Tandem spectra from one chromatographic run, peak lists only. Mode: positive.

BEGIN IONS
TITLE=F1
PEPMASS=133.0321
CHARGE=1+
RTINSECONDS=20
86.096 100
87.100 11
69.070 10
END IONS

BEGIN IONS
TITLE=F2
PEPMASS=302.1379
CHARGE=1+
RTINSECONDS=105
302.137 100
173.084 9
169.087 8
121.089 8
72.081 8
81.034 8
86.097 7
123.081 7
173.106 7
238.109 7
99.044 7
255.171 6
169.033 6
158.976 6
287.115 6
155.070 6
285.125 6
222.237 6
284.965 5
143.966 5
100.076 5
63.092 4
END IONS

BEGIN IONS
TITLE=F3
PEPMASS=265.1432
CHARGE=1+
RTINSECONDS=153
265.142 100
248.092 53
248.128 44
101.060 40
202.087 38
183.102 34
220.097 32
193.086 29
201.112 27
165.091 26
220.134 25
100.076 25
175.076 25
154.086 23
99.044 22
123.081 22
111.044 21
249.147 21
55.055 21
219.113 21
165.139 20
145.101 19
93.070 19
137.060 18
150.055 18
166.032 18
253.118 18
109.065 18
164.071 18
247.107 18
159.081 17
147.081 17
119.086 17
247.132 17
189.092 16
137.096 16
END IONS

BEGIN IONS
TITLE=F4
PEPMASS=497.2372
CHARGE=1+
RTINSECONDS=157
497.236 100
86.097 24
72.081 19
116.071 18
70.066 17
137.060 13
84.081 13
87.044 12
120.081 11
84.045 11
121.065 11
163.039 10
270.111 10
130.087 9
294.146 8
81.034 8
95.049 8
110.072 8
112.076 7
285.972 7
212.828 7
260.940 7
147.162 6
379.162 6
68.911 6
377.258 6
92.049 6
END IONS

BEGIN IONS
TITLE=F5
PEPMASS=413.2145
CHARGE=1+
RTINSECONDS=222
413.214 100
81.070 18
125.096 17
288.123 15
107.086 14
167.107 13
290.139 13
93.070 12
95.049 12
99.044 12
131.086 11
69.070 11
135.081 10
137.097 10
83.049 9
379.212 9
133.102 9
111.081 9
86.097 9
99.081 9
149.096 9
109.102 9
95.085 8
137.060 8
163.112 8
147.081 8
127.076 8
147.117 8
119.086 8
55.055 8
105.070 7
121.065 7
361.201 7
209.117 7
85.065 6
143.107 6
END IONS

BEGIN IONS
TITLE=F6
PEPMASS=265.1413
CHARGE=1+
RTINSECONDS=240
265.141 100
74.097 6
86.097 5
99.044 4
81.070 3
95.085 3
121.101 3
93.070 3
109.065 3
220.954 3
134.096 3
101.060 3
122.072 3
129.055 3
111.081 2
105.982 2
200.897 2
193.899 2
111.112 2
98.046 2
69.968 2
55.084 2
52.053 2
57.071 2
END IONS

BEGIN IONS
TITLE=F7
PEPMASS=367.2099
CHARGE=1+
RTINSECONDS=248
367.210 100
349.201 19
90.977 17
99.044 15
69.070 11
101.060 11
123.081 9
193.086 9
149.133 8
95.086 8
99.081 8
318.842 8
97.065 8
121.065 7
333.207 7
96.006 7
95.049 7
67.055 7
93.070 6
56.073 6
63.014 6
END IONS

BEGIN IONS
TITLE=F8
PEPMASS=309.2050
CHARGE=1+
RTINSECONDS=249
309.204 100
291.196 14
121.102 13
99.044 12
125.096 11
123.081 11
81.070 10
133.102 10
71.086 10
275.200 9
95.086 9
109.101 9
83.086 9
293.211 9
273.185 9
107.086 8
85.065 7
149.060 7
149.097 7
127.076 6
93.070 6
97.101 6
163.112 6
147.117 5
262.010 5
119.086 5
137.097 5
123.117 5
173.133 5
139.112 5
95.049 5
111.080 5
83.049 5
86.097 5
135.081 5
153.091 5
END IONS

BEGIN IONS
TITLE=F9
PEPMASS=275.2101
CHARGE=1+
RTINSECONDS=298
275.210 100
106.087 16
157.050 15
90.977 12
88.076 11
170.146 8
167.179 7
94.005 7
101.060 7
243.786 6
END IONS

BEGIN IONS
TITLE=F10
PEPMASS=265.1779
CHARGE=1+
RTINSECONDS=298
128.954 100
265.178 71
109.102 42
122.072 41
91.892 39
95.086 36
135.117 34
148.186 33
106.127 32
189.881 30
97.065 28
109.148 27
END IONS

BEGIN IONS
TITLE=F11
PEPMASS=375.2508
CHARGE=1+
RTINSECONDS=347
375.251 100
95.086 10
163.076 10
70.066 9
97.065 8
136.097 6
272.098 6
115.075 6
83.086 6
346.738 6
342.179 6
57.070 6
241.743 5
349.032 5
135.891 5
342.200 5
81.085 5
107.921 5
105.871 5
53.920 4
END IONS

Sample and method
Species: Homo sapiens
Acquired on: Q Exactive
Study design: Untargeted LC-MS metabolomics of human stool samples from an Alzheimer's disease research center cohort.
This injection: material: stool
Project: U19 Stanford ADRC Samples
